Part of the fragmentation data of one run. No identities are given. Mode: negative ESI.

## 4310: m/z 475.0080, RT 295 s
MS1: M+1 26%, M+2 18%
MZ 475.0103 INT 290
MZ 279.0424 INT 23
MZ 220.0218 INT 150
MZ 219.0288 INT 354
MZ 218.0193 INT 999
MZ 181.0704 INT 143
MZ 180.0659 INT 294
MZ 124.0077 INT 98
MZ 116.0711 INT 47

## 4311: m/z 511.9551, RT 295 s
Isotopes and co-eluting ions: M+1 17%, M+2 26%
MZ 315.9953 INT 109
MZ 219.0225 INT 36
MZ 218.0213 INT 999
MZ 216.0444 INT 21
MZ 214.0498 INT 22
MZ 116.0680 INT 50

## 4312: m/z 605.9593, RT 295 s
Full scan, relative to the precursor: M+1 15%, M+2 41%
MZ 312.0164 INT 46
MZ 254.9655 INT 27
MZ 218.0193 INT 127
MZ 215.0522 INT 29
MZ 214.0498 INT 999
MZ 156.9915 INT 319
MZ 116.0711 INT 316
MZ 59.0128 INT 49

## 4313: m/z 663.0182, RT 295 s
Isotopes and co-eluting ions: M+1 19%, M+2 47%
MZ 369.0830 INT 32
MZ 312.0214 INT 51
MZ 271.1050 INT 447
MZ 214.0478 INT 999
MZ 156.9915 INT 170
MZ 116.0696 INT 356

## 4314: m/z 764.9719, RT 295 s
MZ 569.0012 INT 185
MZ 511.9395 INT 100
MZ 472.0383 INT 100
MZ 471.0253 INT 999
MZ 469.0421 INT 50
MZ 413.9698 INT 467
MZ 412.0081 INT 50
MZ 374.0613 INT 75
MZ 373.0483 INT 335
MZ 369.0749 INT 50
MZ 354.9435 INT 25
MZ 353.9462 INT 25
MZ 316.9902 INT 25
MZ 315.9978 INT 594
MZ 314.0127 INT 25
MZ 312.0264 INT 75
MZ 312.0016 INT 25
MZ 273.1007 INT 75
MZ 272.0915 INT 25
MZ 271.1050 INT 804
MZ 218.0255 INT 125
MZ 216.0610 INT 25
MZ 216.0465 INT 100
MZ 215.0460 INT 25
MZ 214.0498 INT 974
MZ 158.9873 INT 25
MZ 156.9862 INT 100
MZ 116.0711 INT 75

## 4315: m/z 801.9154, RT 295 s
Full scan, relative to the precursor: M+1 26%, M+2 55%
MZ 605.9387 INT 35
MZ 507.9858 INT 292
MZ 471.0222 INT 28
MZ 450.9161 INT 95
MZ 410.9991 INT 28
MZ 409.9998 INT 999
MZ 373.0510 INT 21
MZ 352.9424 INT 442
MZ 316.0003 INT 21
MZ 312.0289 INT 384
MZ 254.9655 INT 136
MZ 215.0542 INT 28
MZ 214.0498 INT 955
MZ 156.9897 INT 586
MZ 116.0696 INT 57
MZ 59.0150 INT 21

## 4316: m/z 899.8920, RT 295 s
MZ 703.9621 INT 20
MZ 703.9136 INT 30
MZ 646.8864 INT 30
MZ 606.9594 INT 30
MZ 605.9525 INT 192
MZ 548.8938 INT 58
MZ 508.9807 INT 50
MZ 508.9522 INT 20
MZ 507.9763 INT 999
MZ 451.0832 INT 20
MZ 450.9221 INT 216
MZ 410.9991 INT 30
MZ 409.9941 INT 917
MZ 353.9488 INT 20
MZ 353.1008 INT 20
MZ 352.9397 INT 272
MZ 312.0239 INT 192
MZ 255.1293 INT 20
MZ 254.9655 INT 163
MZ 214.0457 INT 483
MZ 156.9862 INT 235
MZ 116.0726 INT 65

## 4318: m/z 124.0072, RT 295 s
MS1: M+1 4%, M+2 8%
MZ 124.0108 INT 39
MZ 80.9709 INT 26
MZ 79.9600 INT 999

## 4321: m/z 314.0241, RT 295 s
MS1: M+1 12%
MZ 218.0193 INT 152
MZ 180.0659 INT 588
MZ 163.0381 INT 275
MZ 136.0766 INT 26
MZ 119.0526 INT 105
MZ 118.0779 INT 21
MZ 116.0696 INT 999
MZ 107.0523 INT 47
MZ 106.0428 INT 29
MZ 93.0360 INT 48
MZ 72.0074 INT 29
MZ 59.0128 INT 34

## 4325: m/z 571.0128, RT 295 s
MZ 413.9698 INT 30
MZ 375.0512 INT 24
MZ 373.0537 INT 52
MZ 317.9967 INT 31
MZ 315.9928 INT 639
MZ 278.0457 INT 85
MZ 220.0156 INT 61
MZ 218.0234 INT 999
MZ 216.0486 INT 30
MZ 214.0457 INT 241
MZ 180.0659 INT 48
MZ 156.9933 INT 92
MZ 116.0711 INT 228

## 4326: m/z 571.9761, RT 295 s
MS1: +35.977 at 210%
MZ 413.9727 INT 32
MZ 315.9978 INT 884
MZ 278.0480 INT 116
MZ 219.0225 INT 21
MZ 218.0193 INT 999
MZ 180.0678 INT 75
MZ 156.9915 INT 28

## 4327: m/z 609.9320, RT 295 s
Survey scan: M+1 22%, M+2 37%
MZ 413.9756 INT 75
MZ 357.0831 INT 21
MZ 317.0002 INT 28
MZ 316.0003 INT 999
MZ 278.0434 INT 24
MZ 219.0225 INT 37
MZ 218.0234 INT 889
MZ 216.0403 INT 63
MZ 214.0478 INT 108
MZ 156.9880 INT 59
MZ 116.0696 INT 62

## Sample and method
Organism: Homo sapiens
Instrument: ABI Sciex 6600 TripleTOF
Run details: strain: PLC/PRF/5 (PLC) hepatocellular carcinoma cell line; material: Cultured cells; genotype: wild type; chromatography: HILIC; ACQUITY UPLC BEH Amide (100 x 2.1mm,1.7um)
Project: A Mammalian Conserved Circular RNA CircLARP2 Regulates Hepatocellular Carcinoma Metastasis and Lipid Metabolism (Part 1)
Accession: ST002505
